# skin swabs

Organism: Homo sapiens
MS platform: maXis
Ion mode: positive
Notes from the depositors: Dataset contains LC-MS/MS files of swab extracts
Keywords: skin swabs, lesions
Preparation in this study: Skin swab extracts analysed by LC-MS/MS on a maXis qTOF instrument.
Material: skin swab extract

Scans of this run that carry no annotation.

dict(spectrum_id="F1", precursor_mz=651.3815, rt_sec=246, peaks=[
    (193.048,100),
    (237.074,70),
    (651.390,59),
    (643.906,41),
    (278.191,41),
    (221.147,38),
    (177.154,38),
    (596.307,37),
    (317.140,36),
    (395.170,34),
    (360.187,34),
    (133.084,32),
    (371.221,31),
    (283.179,30),
    (649.328,29),
    (492.242,28),
    (228.121,27),
    (564.188,27),
    (649.390,27),
    (323.183,26),
    (230.751,25),
    (427.044,25),
    (238.077,24),
    (281.093,24),
    (477.784,24),
    (317.096,23),
    (353.213,23),
    (366.886,22)
])

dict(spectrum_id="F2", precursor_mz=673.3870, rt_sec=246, peaks=[
    (193.049,100),
    (237.074,62),
    (673.391,40),
    (131.069,21),
    (194.054,14),
    (387.180,14),
    (164.921,13),
    (567.180,13),
    (667.873,13),
    (343.175,13),
    (206.139,12),
    (281.106,12),
    (117.055,12),
    (331.195,12),
    (240.078,11),
    (228.121,11),
    (243.096,11),
    (665.402,11),
    (272.162,11),
    (585.252,11),
    (662.534,11),
    (394.179,10),
    (502.279,10),
    (456.735,10),
    (326.139,10),
    (371.060,10),
    (240.098,10),
    (519.253,9)
])

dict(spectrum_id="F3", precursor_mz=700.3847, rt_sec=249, peaks=[
    (193.049,100),
    (237.074,64),
    (133.084,60),
    (179.127,44),
    (697.408,37),
    (697.852,29),
    (366.189,28),
    (224.155,25),
    (233.055,23),
    (223.150,23),
    (252.148,23),
    (144.082,22),
    (363.108,22),
    (237.115,22),
    (391.058,21),
    (525.307,20),
    (698.864,20),
    (568.049,20),
    (299.170,19),
    (384.212,19),
    (698.385,19),
    (386.229,19),
    (583.024,19),
    (689.860,19),
    (438.710,18),
    (489.296,18),
    (526.258,18),
    (618.401,18)
])

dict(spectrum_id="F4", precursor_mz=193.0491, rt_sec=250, peaks=[
    (193.052,100),
    (149.026,33),
    (149.987,7),
    (130.998,6)
])

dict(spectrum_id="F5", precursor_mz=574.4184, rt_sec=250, peaks=[
    (574.417,100),
    (147.100,31),
    (557.387,24),
    (558.389,19),
    (89.057,19),
    (571.311,19),
    (206.137,18),
    (331.214,15),
    (571.280,15),
    (205.147,14),
    (246.124,13),
    (231.072,13),
    (367.114,13),
    (103.072,12),
    (311.170,12),
    (572.428,10),
    (131.074,10),
    (219.163,10),
    (453.182,10),
    (569.304,10),
    (161.120,10),
    (415.240,10),
    (495.097,10),
    (228.114,10),
    (281.195,10),
    (203.125,10),
    (241.971,10),
    (362.204,10)
])

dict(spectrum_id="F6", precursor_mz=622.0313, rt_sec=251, peaks=[
    (622.025,100),
    (133.082,14),
    (618.437,13),
    (619.436,11),
    (540.001,10),
    (455.988,10),
    (227.930,8),
    (117.090,8),
    (161.116,8),
    (416.183,8),
    (393.970,8),
    (287.948,7),
    (331.951,7),
    (193.051,6),
    (131.001,6),
    (185.001,6),
    (296.056,6),
    (491.092,6),
    (433.987,6),
    (269.942,6),
    (379.267,6),
    (509.120,6),
    (165.046,5),
    (311.078,5),
    (485.108,5),
    (613.182,5),
    (620.450,5),
    (233.081,5)
])

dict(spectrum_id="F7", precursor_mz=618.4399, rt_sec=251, peaks=[
    (618.443,100),
    (601.413,24),
    (416.194,18),
    (103.073,12),
    (616.410,9),
    (455.990,9),
    (161.114,8),
    (207.155,8),
    (411.159,8),
    (223.940,7),
    (556.260,7),
    (225.139,7),
    (147.072,7),
    (343.158,7),
    (199.126,7),
    (147.102,6),
    (429.204,6),
    (381.311,6),
    (602.405,6),
    (79.047,6),
    (265.160,6),
    (133.083,6),
    (225.930,6),
    (595.343,6),
    (427.292,6),
    (387.971,6),
    (351.967,5),
    (357.174,5)
])

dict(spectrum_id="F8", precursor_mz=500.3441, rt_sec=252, peaks=[
    (500.344,100),
    (483.307,54),
    (237.075,50),
    (89.058,48),
    (193.043,40),
    (251.185,33),
    (213.142,32),
    (199.121,32),
    (166.086,30),
    (83.049,29),
    (232.127,29),
    (133.090,28),
    (113.098,27),
    (236.978,27),
    (101.056,27),
    (131.068,26),
    (440.299,26),
    (460.246,25),
    (266.167,25),
    (394.314,25),
    (458.761,24),
    (498.358,23),
    (179.115,23),
    (249.168,22),
    (337.051,22),
    (481.264,22),
    (251.118,21),
    (303.106,21)
])

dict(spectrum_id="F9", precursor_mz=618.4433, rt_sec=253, peaks=[
    (618.447,100),
    (149.103,16),
    (602.418,15),
    (233.071,14),
    (601.405,14),
    (206.145,14),
    (95.052,13),
    (117.089,13),
    (87.082,13),
    (230.926,12),
    (265.157,12),
    (416.948,12),
    (430.256,12),
    (161.120,12),
    (102.055,11),
    (301.137,11),
    (357.204,10),
    (549.028,10),
    (616.272,10),
    (378.244,10),
    (380.151,10),
    (292.924,10),
    (548.019,10),
    (616.439,10),
    (611.305,10),
    (177.107,9),
    (315.188,9),
    (602.218,9)
])

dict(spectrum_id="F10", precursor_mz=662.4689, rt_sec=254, peaks=[
    (662.475,100),
    (645.451,16),
    (660.442,13),
    (117.054,11),
    (155.100,9),
    (147.104,9),
    (401.103,9),
    (352.155,8),
    (117.091,8),
    (416.356,7),
    (373.045,7),
    (396.033,6),
    (304.163,6),
    (478.021,6),
    (87.053,6),
    (103.073,6),
    (310.165,6),
    (365.234,6),
    (646.459,6),
    (414.229,6),
    (249.236,5),
    (189.057,5),
    (206.148,5),
    (291.158,5),
    (520.224,5),
    (659.899,5),
    (233.139,5),
    (311.077,5)
])

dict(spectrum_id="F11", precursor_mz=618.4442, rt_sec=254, peaks=[
    (618.436,100),
    (191.128,36),
    (167.140,35),
    (504.184,34),
    (599.971,32),
    (206.140,30),
    (395.259,29),
    (366.310,28),
    (583.268,27),
    (141.088,27),
    (369.248,26),
    (399.189,25),
    (425.268,24),
    (453.700,24),
    (365.267,23),
    (483.166,23),
    (265.163,21),
    (228.119,20),
    (228.908,20),
    (354.166,20),
    (571.372,20),
    (601.461,20),
    (343.131,20),
    (345.213,20),
    (485.326,20),
    (418.140,19),
    (413.175,19),
    (485.296,18)
])

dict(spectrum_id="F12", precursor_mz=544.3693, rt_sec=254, peaks=[
    (544.374,100),
    (193.045,30),
    (527.348,29),
    (101.061,26),
    (177.110,23),
    (530.516,17),
    (267.016,16),
    (283.059,15),
    (285.971,15),
    (281.104,14),
    (89.054,14),
    (212.914,13),
    (300.200,12),
    (401.170,12),
    (168.109,12),
    (117.056,12),
    (284.017,12),
    (326.159,12),
    (464.350,12),
    (397.237,12),
    (236.137,11),
    (369.164,11),
    (377.261,11),
    (542.245,11),
    (449.741,11),
    (237.069,11),
    (480.474,11),
    (477.740,11)
])

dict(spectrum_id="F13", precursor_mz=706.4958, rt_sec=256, peaks=[
    (706.502,100),
    (704.494,49),
    (133.084,28),
    (683.341,27),
    (359.231,25),
    (691.477,23),
    (186.119,21),
    (669.352,19),
    (259.125,19),
    (582.311,19),
    (328.149,19),
    (395.219,18),
    (364.903,18),
    (236.105,18),
    (262.159,18),
    (205.142,16),
    (633.328,16),
    (700.225,16),
    (670.307,16),
    (191.124,16),
    (247.004,16),
    (244.093,15),
    (161.122,15),
    (104.076,15),
    (390.195,14),
    (222.140,14),
    (651.540,14),
    (131.069,14)
])

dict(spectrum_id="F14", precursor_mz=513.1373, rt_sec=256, peaks=[
    (513.131,100),
    (133.084,20),
    (147.100,19),
    (376.072,18),
    (495.296,14),
    (215.046,13),
    (189.146,13),
    (175.093,12),
    (435.743,11),
    (239.182,11),
    (291.187,11),
    (235.114,10),
    (476.141,10),
    (268.086,10),
    (89.058,10),
    (393.212,10),
    (499.352,10),
    (239.103,10),
    (493.143,10),
    (311.052,10),
    (224.130,9),
    (335.178,9),
    (297.182,9),
    (263.184,9),
    (293.175,9),
    (175.133,8),
    (279.079,7),
    (345.189,7)
])

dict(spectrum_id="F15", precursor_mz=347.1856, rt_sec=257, peaks=[
    (347.184,100),
    (331.186,34),
    (329.196,24),
    (313.213,22),
    (345.170,22),
    (147.118,19),
    (287.196,19),
    (231.176,18),
    (201.091,18),
    (229.083,18),
    (336.195,18),
    (187.104,17),
    (227.104,16),
    (173.127,15),
    (289.229,15),
    (193.121,14),
    (303.191,14),
    (315.099,14),
    (270.157,14),
    (229.125,13),
    (185.055,13),
    (284.186,13),
    (191.063,12),
    (253.187,11),
    (103.072,10),
    (258.154,10),
    (275.208,9),
    (333.133,9)
])

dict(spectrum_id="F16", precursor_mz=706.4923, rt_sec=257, peaks=[
    (706.493,100),
    (177.111,42),
    (433.264,38),
    (704.437,37),
    (704.470,35),
    (116.070,33),
    (663.862,33),
    (697.766,33),
    (437.149,33),
    (145.083,31),
    (133.088,31),
    (549.758,30),
    (175.097,29),
    (462.249,29),
    (689.483,29),
    (414.263,28),
    (226.113,26),
    (87.040,26),
    (285.899,25),
    (373.194,25),
    (273.120,25),
    (396.227,25),
    (430.239,25),
    (167.079,24),
    (261.220,24),
    (412.250,23),
    (315.162,23),
    (341.688,23)
])

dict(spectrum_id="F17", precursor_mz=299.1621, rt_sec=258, peaks=[
    (297.182,100),
    (107.085,66),
    (145.109,62),
    (191.119,56),
    (95.081,55),
    (283.207,51),
    (123.112,34),
    (117.959,29),
    (282.049,29),
    (253.184,28),
    (257.257,26),
    (239.235,25),
    (257.219,10),
    (256.136,6),
    (284.047,6)
])

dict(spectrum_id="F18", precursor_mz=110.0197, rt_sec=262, peaks=[
    (110.020,100),
    (96.010,68),
    (91.047,18)
])

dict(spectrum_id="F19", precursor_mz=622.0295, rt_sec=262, peaks=[
    (622.027,100),
    (429.125,17),
    (385.087,16),
    (325.127,12),
    (540.002,12),
    (620.383,9),
    (571.355,7),
    (177.112,7),
    (331.954,7),
    (456.001,7),
    (286.070,6),
    (334.072,6),
    (475.990,6),
    (278.114,6),
    (146.090,6),
    (398.707,6),
    (605.203,5),
    (393.976,5),
    (228.117,5),
    (303.145,5),
    (267.932,5),
    (229.914,5),
    (268.994,5),
    (574.726,5),
    (152.045,5),
    (110.025,5),
    (319.212,5),
    (308.206,5)
])

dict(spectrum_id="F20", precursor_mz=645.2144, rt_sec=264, peaks=[
    (645.212,100),
    (193.046,11),
    (423.192,9),
    (177.108,7),
    (587.332,7),
    (369.169,6),
    (601.921,6),
    (207.105,6),
    (610.271,6),
    (642.357,6),
    (351.193,5),
    (263.147,5),
    (519.264,5),
    (159.118,5),
    (361.202,5),
    (204.110,5),
    (267.947,4),
    (327.126,4),
    (296.191,4),
    (356.991,4),
    (358.204,4),
    (457.364,4),
    (281.093,4),
    (564.555,4),
    (524.976,4),
    (217.093,4),
    (642.477,4),
    (538.981,4)
])

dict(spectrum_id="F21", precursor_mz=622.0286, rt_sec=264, peaks=[
    (622.031,100),
    (475.989,18),
    (237.078,15),
    (193.044,15),
    (133.086,14),
    (413.988,11),
    (206.967,11),
    (540.013,9),
    (478.012,8),
    (186.068,8),
    (387.217,7),
    (199.130,7),
    (268.918,7),
    (406.736,7),
    (619.415,7),
    (355.178,7),
    (593.219,7),
    (387.178,6),
    (214.086,6),
    (280.099,6),
    (377.217,6),
    (557.344,6),
    (317.202,6),
    (385.089,6),
    (356.143,6),
    (175.094,6),
    (558.001,6),
    (227.928,6)
])

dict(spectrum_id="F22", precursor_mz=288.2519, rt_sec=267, peaks=[
    (288.251,100),
    (147.084,49),
    (253.203,47),
    (185.199,45),
    (148.115,43),
    (159.081,34),
    (107.084,33),
    (109.103,32),
    (161.094,32),
    (197.160,31),
    (161.200,31),
    (271.204,31),
    (228.122,28),
    (201.151,23),
    (272.208,21),
    (247.038,17),
    (187.145,6)
])

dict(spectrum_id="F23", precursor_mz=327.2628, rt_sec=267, peaks=[
    (327.267,100),
    (307.133,21),
    (181.095,20),
    (285.284,19),
    (178.076,17),
    (183.114,16),
    (310.173,16),
    (212.110,14),
    (261.907,13),
    (325.180,13),
    (217.159,13),
    (182.120,12),
    (300.171,12),
    (263.076,11),
    (169.096,11),
    (309.205,11),
    (262.155,9)
])

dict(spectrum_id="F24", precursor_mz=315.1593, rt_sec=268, peaks=[
    (271.202,100),
    (253.193,85),
    (299.203,64),
    (269.192,52),
    (187.075,50),
    (199.142,36),
    (171.080,27),
    (227.178,25),
    (119.086,25),
    (268.177,25),
    (123.115,23),
    (238.059,23),
    (183.112,22),
    (153.096,22),
    (211.142,22),
    (215.141,22),
    (158.110,21),
    (239.178,20),
    (109.100,20),
    (241.196,20),
    (83.043,19),
    (185.098,19),
    (171.112,18),
    (239.137,18),
    (302.219,17),
    (173.129,17),
    (271.163,17),
    (289.213,17)
])

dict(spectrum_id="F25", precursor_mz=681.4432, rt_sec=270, peaks=[
    (681.442,100),
    (226.216,29),
    (133.081,24),
    (679.432,16),
    (227.220,15),
    (177.108,13),
    (358.258,13),
    (149.034,13),
    (679.384,13),
    (345.206,12),
    (104.049,11),
    (644.337,11),
    (415.171,11),
    (327.186,10),
    (571.178,10),
    (420.721,10),
    (193.050,10),
    (475.335,9),
    (317.209,9),
    (347.200,9),
    (209.111,9),
    (287.062,9),
    (329.176,9),
    (370.157,9),
    (89.061,8),
    (377.108,8),
    (495.331,8),
    (266.107,8)
])

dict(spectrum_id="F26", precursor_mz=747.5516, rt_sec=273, peaks=[
    (226.215,100),
    (345.273,91),
    (404.282,33),
    (403.282,31),
    (367.256,24),
    (346.272,21),
    (239.113,18),
    (191.126,18),
    (270.241,16),
    (744.470,15),
    (193.054,14),
    (255.093,14),
    (328.237,14),
    (209.102,13),
    (745.470,13),
    (206.063,12),
    (280.172,12),
    (219.050,12),
    (438.206,12),
    (743.458,12),
    (263.187,11),
    (267.189,11),
    (437.218,11),
    (389.245,11),
    (504.288,11),
    (331.193,11),
    (403.250,11),
    (221.118,11)
])

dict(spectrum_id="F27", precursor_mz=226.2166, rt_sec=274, peaks=[
    (111.985,100),
    (210.160,71),
    (209.149,67),
    (167.102,9)
])

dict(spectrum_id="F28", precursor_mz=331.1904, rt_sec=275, peaks=[
    (331.193,100),
    (203.104,37),
    (226.214,29),
    (164.093,28),
    (229.121,20),
    (280.189,14),
    (84.079,14),
    (227.179,14),
    (121.084,12),
    (193.120,12),
    (287.184,12),
    (288.137,12),
    (223.120,11),
    (123.113,11),
    (161.094,10),
    (213.126,10),
    (159.111,10),
    (296.222,10),
    (183.110,10),
    (149.058,9),
    (272.179,9),
    (237.162,9),
    (227.140,9),
    (273.139,9),
    (329.161,9),
    (179.136,8),
    (214.134,8),
    (177.126,8)
])

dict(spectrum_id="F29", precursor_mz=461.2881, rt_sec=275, peaks=[
    (226.214,100),
    (328.249,92),
    (268.225,37),
    (459.286,31),
    (279.178,29),
    (355.158,24),
    (161.116,24),
    (425.344,23),
    (221.135,23),
    (89.062,22),
    (418.163,21),
    (175.124,20),
    (193.047,20),
    (454.767,20),
    (228.128,20),
    (113.058,19),
    (382.223,19),
    (178.112,18),
    (406.754,18),
    (323.136,17),
    (329.249,17),
    (317.218,17),
    (456.316,17),
    (437.215,17),
    (295.018,17),
    (435.137,17),
    (243.172,16),
    (273.146,16)
])

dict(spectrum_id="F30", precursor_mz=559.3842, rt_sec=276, peaks=[
    (228.120,100),
    (323.733,22),
    (133.085,21),
    (237.076,20),
    (557.820,20),
    (357.202,19),
    (146.093,18),
    (153.066,17),
    (557.387,17),
    (198.087,15),
    (217.123,15),
    (235.140,15),
    (139.112,14),
    (286.299,14),
    (355.204,14),
    (89.057,13),
    (101.098,13),
    (360.083,13),
    (168.106,12),
    (356.193,12),
    (385.081,12),
    (435.658,11),
    (375.217,11),
    (83.088,11),
    (148.107,11),
    (205.143,11),
    (226.093,10),
    (281.151,10)
])

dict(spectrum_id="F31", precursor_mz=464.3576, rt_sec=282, peaks=[
    (464.360,100),
    (271.246,13),
    (270.247,10),
    (133.081,6),
    (425.265,6),
    (79.053,5),
    (403.155,5),
    (210.116,5),
    (243.248,5),
    (232.092,5),
    (269.978,5),
    (173.135,4),
    (446.213,4),
    (103.071,4),
    (461.296,4),
    (306.076,4),
    (462.234,4),
    (315.126,4),
    (394.682,4),
    (186.115,4),
    (425.135,4),
    (402.298,4),
    (242.245,4),
    (250.165,4),
    (120.048,4),
    (230.080,4),
    (129.057,3),
    (272.250,3)
])

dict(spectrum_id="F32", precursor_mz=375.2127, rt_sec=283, peaks=[
    (373.202,100),
    (270.241,84),
    (268.231,69),
    (283.285,68),
    (93.071,57),
    (169.120,53),
    (94.024,53),
    (332.221,53),
    (181.122,51),
    (250.181,49),
    (373.258,49),
    (229.132,49),
    (237.057,49),
    (336.054,48),
    (171.123,47),
    (295.098,45),
    (130.974,44),
    (335.110,43),
    (262.095,42),
    (355.189,41),
    (273.096,35),
    (346.292,34),
    (271.210,33),
    (335.221,32),
    (234.083,31),
    (279.106,31),
    (345.341,31),
    (313.019,30)
])

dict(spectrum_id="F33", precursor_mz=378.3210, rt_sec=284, peaks=[
    (378.321,100),
    (286.269,11),
    (376.304,7),
    (376.338,7),
    (287.276,3),
    (360.306,3),
    (361.225,3),
    (215.147,3),
    (173.063,3),
    (214.215,3),
    (272.256,3),
    (116.974,2),
    (357.065,2),
    (376.380,2),
    (132.097,2),
    (376.241,2),
    (176.147,2),
    (318.291,2),
    (270.233,2),
    (335.231,2),
    (301.833,2),
    (131.084,2),
    (245.155,2),
    (259.136,2),
    (288.285,1),
    (263.233,1),
    (199.123,1),
    (300.296,1)
])

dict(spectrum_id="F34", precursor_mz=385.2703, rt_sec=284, peaks=[
    (226.214,100),
    (227.215,41),
    (147.098,35),
    (105.075,32),
    (352.227,32),
    (105.054,30),
    (351.263,30),
    (385.267,30),
    (242.209,28),
    (257.095,28),
    (189.122,27),
    (324.210,26),
    (366.153,26),
    (369.130,25),
    (231.134,23),
    (303.197,22),
    (316.198,21),
    (211.930,20),
    (234.179,20),
    (383.115,19),
    (271.203,18),
    (349.211,18),
    (195.095,17),
    (228.222,17),
    (275.163,17),
    (383.149,14),
    (265.289,13),
    (362.124,13)
])

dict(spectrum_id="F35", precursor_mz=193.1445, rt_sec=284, peaks=[
    (84.078,100),
    (83.072,84),
    (82.065,81),
    (139.129,30),
    (138.123,27),
    (134.964,25),
    (84.100,25),
    (93.068,20),
    (121.100,16),
    (175.150,16),
    (181.029,14),
    (157.104,13),
    (122.104,11),
    (147.108,10),
    (105.121,9),
    (87.866,9),
    (84.982,3)
])

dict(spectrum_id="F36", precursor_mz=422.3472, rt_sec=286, peaks=[
    (422.348,100),
    (330.296,11),
    (286.277,8),
    (420.328,8),
    (250.165,5),
    (270.242,4),
    (353.397,3),
    (253.113,3),
    (237.198,3),
    (316.289,3),
    (420.365,3),
    (132.100,3),
    (331.297,3),
    (287.274,3),
    (366.251,3),
    (191.129,3),
    (289.161,3),
    (263.159,3),
    (346.279,3),
    (403.021,2),
    (161.119,2),
    (284.125,2),
    (404.227,2),
    (213.966,2),
    (288.287,2),
    (393.206,2),
    (265.104,2),
    (350.145,2)
])

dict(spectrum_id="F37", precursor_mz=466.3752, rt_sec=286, peaks=[
    (466.371,100),
    (330.299,16),
    (176.127,6),
    (464.397,5),
    (103.073,2),
    (89.060,2),
    (331.300,2),
    (286.269,1),
    (133.085,1),
    (464.350,1),
    (403.280,1),
    (463.789,1),
    (238.213,1),
    (104.078,1),
    (177.134,1),
    (112.068,1),
    (255.164,1),
    (362.700,1),
    (432.371,1),
    (459.285,1),
    (418.342,1),
    (226.252,1),
    (342.292,1),
    (464.178,1),
    (161.114,1),
    (344.322,1),
    (379.177,1),
    (228.154,1)
])

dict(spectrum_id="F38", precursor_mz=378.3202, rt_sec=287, peaks=[
    (378.322,100),
    (330.294,16),
    (115.111,7),
    (317.189,7),
    (133.087,6),
    (376.188,6),
    (242.248,6),
    (173.073,6),
    (338.105,6),
    (244.114,5),
    (342.139,5),
    (376.755,5),
    (278.216,5),
    (202.997,5),
    (295.203,5),
    (337.125,5),
    (376.301,5),
    (190.049,5),
    (281.243,5),
    (369.205,5),
    (302.797,5),
    (283.262,4),
    (376.249,4),
    (319.265,4),
    (259.207,4),
    (375.191,4),
    (361.212,4),
    (362.194,4)
])

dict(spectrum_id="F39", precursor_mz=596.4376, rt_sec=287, peaks=[
    (596.436,100),
    (254.208,22),
    (593.342,12),
    (273.146,11),
    (345.202,10),
    (228.119,9),
    (382.237,9),
    (193.046,8),
    (273.694,8),
    (429.112,8),
    (190.110,8),
    (223.120,8),
    (388.674,8),
    (101.067,7),
    (175.134,7),
    (103.036,7),
    (314.113,7),
    (177.087,7),
    (429.242,7),
    (469.155,7),
    (517.831,6),
    (468.700,6),
    (242.259,6),
    (473.152,6),
    (259.209,6),
    (594.277,6),
    (413.189,6),
    (580.117,6)
])

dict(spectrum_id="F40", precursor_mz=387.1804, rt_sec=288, peaks=[
    (105.069,100),
    (345.204,63),
    (314.278,20),
    (275.069,14),
    (267.123,10),
    (226.215,10),
    (375.180,10),
    (355.752,9),
    (216.087,9),
    (287.197,9),
    (91.054,9),
    (147.065,9),
    (360.309,9),
    (365.244,9),
    (148.105,8),
    (258.146,8),
    (169.096,8),
    (177.119,8),
    (267.081,8),
    (338.296,8),
    (303.210,7),
    (323.212,7),
    (373.097,7),
    (106.076,7),
    (89.058,7),
    (165.074,7),
    (385.252,6),
    (167.106,6)
])

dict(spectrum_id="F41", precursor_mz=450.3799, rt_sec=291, peaks=[
    (450.378,100),
    (256.258,14),
    (300.288,11),
    (219.163,5),
    (243.138,4),
    (262.134,4),
    (277.114,4),
    (389.337,4),
    (314.270,4),
    (258.276,4),
    (234.132,4),
    (301.297,4),
    (283.873,4),
    (277.141,3),
    (101.059,3),
    (349.266,3),
    (357.272,3),
    (177.108,3),
    (157.102,3),
    (233.062,3),
    (323.091,3),
    (377.149,3),
    (433.381,3),
    (301.176,3),
    (256.293,3),
    (298.296,3),
    (141.124,3),
    (335.073,3)
])

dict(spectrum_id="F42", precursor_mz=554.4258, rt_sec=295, peaks=[
    (554.427,100),
    (89.060,23),
    (552.399,22),
    (513.370,12),
    (159.102,11),
    (264.205,11),
    (299.214,11),
    (539.116,11),
    (205.139,11),
    (347.215,11),
    (504.246,10),
    (374.328,10),
    (103.075,9),
    (274.003,9),
    (278.694,9),
    (481.259,9),
    (551.849,9),
    (167.121,9),
    (221.142,9),
    (228.119,9),
    (101.056,9),
    (177.108,8),
    (207.124,8),
    (293.196,8),
    (549.326,8),
    (343.058,8),
    (385.082,8),
    (409.182,8)
])

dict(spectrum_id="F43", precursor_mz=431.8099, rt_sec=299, peaks=[
    (89.060,100),
    (228.117,73),
    (418.351,53),
    (103.076,39),
    (378.772,35),
    (348.275,33),
    (304.247,33),
    (247.124,28),
    (133.081,27),
    (95.072,25),
    (274.200,24),
    (291.222,24),
    (254.962,23),
    (290.223,23),
    (343.768,23),
    (416.254,22),
    (136.918,21),
    (121.054,21),
    (133.108,21),
    (375.204,21),
    (138.092,19),
    (177.119,19),
    (251.178,18),
    (347.692,18),
    (430.249,18),
    (324.191,18),
    (135.085,18),
    (225.187,18)
])

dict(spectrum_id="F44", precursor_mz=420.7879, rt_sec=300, peaks=[
    (419.242,100),
    (409.804,69),
    (228.118,63),
    (191.130,54),
    (401.171,52),
    (307.203,52),
    (199.152,51),
    (268.222,50),
    (87.078,47),
    (103.077,47),
    (171.098,46),
    (211.146,46),
    (327.683,45),
    (410.282,45),
    (229.982,42),
    (319.194,40),
    (349.225,39),
    (226.217,38),
    (396.268,37),
    (317.276,36),
    (276.218,36),
    (418.170,35),
    (224.204,34),
    (300.169,34),
    (382.142,33),
    (141.123,33),
    (375.295,33),
    (261.077,32)
])

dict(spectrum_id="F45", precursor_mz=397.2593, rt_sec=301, peaks=[
    (357.204,100),
    (285.132,59),
    (395.285,59),
    (267.123,55),
    (323.180,48),
    (341.189,29),
    (358.210,25),
    (286.143,15),
    (285.180,13),
    (379.221,13),
    (379.252,13),
    (363.186,12),
    (268.129,12),
    (133.086,12),
    (154.932,12),
    (200.155,11),
    (339.186,11),
    (383.216,11),
    (151.098,10),
    (231.196,10),
    (321.183,10),
    (355.178,10),
    (108.057,10),
    (101.060,9),
    (149.051,9),
    (264.201,8),
    (394.069,8),
    (379.327,8)
])

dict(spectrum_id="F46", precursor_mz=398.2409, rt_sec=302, peaks=[
    (398.239,100),
    (357.201,27),
    (358.211,9),
    (359.213,4),
    (285.132,3),
    (396.295,3),
    (357.103,2),
    (263.139,2),
    (136.921,2),
    (310.706,2),
    (337.152,2),
    (230.136,2),
    (196.085,2),
    (313.165,2),
    (381.265,2),
    (261.171,1),
    (287.128,1),
    (378.289,1),
    (212.235,1),
    (133.061,1),
    (396.128,1),
    (267.125,1),
    (380.309,1),
    (213.088,1),
    (309.138,1),
    (286.139,1),
    (357.314,1),
    (359.093,1)
])

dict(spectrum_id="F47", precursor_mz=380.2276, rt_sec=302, peaks=[
    (317.213,100),
    (380.233,49),
    (318.223,24),
    (271.208,20),
    (319.163,15),
    (378.208,14),
    (378.254,13),
    (317.307,12),
    (149.135,12),
    (215.185,11),
    (259.207,11),
    (255.205,11),
    (334.228,11),
    (215.061,11),
    (188.160,10),
    (300.218,9),
    (243.208,9),
    (250.218,9),
    (141.126,9),
    (285.825,9),
    (365.304,9),
    (261.153,8),
    (264.138,8),
    (315.850,8),
    (253.187,8),
    (363.227,7),
    (295.188,7),
    (363.310,7)
])

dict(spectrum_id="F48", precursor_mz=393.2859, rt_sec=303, peaks=[
    (376.259,100),
    (377.261,39),
    (393.291,16),
    (292.196,13),
    (293.194,9),
    (218.127,7),
    (275.173,7),
    (221.137,7),
    (391.727,7),
    (285.150,6),
    (103.074,6),
    (359.253,6),
    (257.136,6),
    (378.277,5),
    (363.193,5),
    (89.063,5),
    (297.214,5),
    (303.244,4),
    (259.174,4),
    (391.232,4),
    (358.241,3),
    (377.205,3),
    (145.091,3),
    (376.198,2),
    (376.327,2),
    (303.185,1),
    (317.217,1)
])

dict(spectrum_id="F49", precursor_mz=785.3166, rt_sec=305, peaks=[
    (357.203,100),
    (358.207,17),
    (339.196,16),
    (451.097,14),
    (452.106,7),
    (398.227,5),
    (783.511,5),
    (355.182,5),
    (359.200,3),
    (359.225,3),
    (340.188,3),
    (357.301,2),
    (87.047,2),
    (448.124,2),
    (451.044,2),
    (356.218,2),
    (767.110,2),
    (430.265,2),
    (147.100,2),
    (318.229,2),
    (341.147,2),
    (227.164,2),
    (271.173,2),
    (514.287,2),
    (429.107,2),
    (415.191,2),
    (443.226,2),
    (685.440,2)
])

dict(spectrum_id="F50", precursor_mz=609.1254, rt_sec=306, peaks=[
    (193.050,100),
    (443.097,47),
    (149.024,40),
    (194.054,37),
    (385.091,33),
    (251.054,30),
    (353.239,28),
    (533.112,23),
    (342.068,18),
    (319.189,17),
    (312.148,15),
    (341.083,15),
    (249.038,15),
    (351.189,15),
    (311.365,14),
    (87.040,14),
    (299.147,14),
    (359.079,13),
    (591.125,13),
    (309.200,13),
    (607.391,12),
    (222.163,12),
    (278.199,12),
    (142.936,12),
    (207.023,12),
    (281.132,12),
    (567.264,12),
    (591.384,12)
])

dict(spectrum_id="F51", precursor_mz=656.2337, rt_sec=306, peaks=[
    (228.118,100),
    (451.097,24),
    (653.370,20),
    (101.059,16),
    (339.203,15),
    (121.088,14),
    (305.162,14),
    (321.140,13),
    (577.134,12),
    (261.956,12),
    (578.142,12),
    (188.150,11),
    (298.048,11),
    (177.943,11),
    (556.256,11),
    (226.117,11),
    (432.198,11),
    (574.399,11),
    (461.831,11),
    (646.443,10),
    (211.931,10),
    (228.090,10),
    (559.140,9),
    (443.088,9),
    (430.104,8),
    (435.284,8),
    (87.042,8),
    (654.386,8)
])
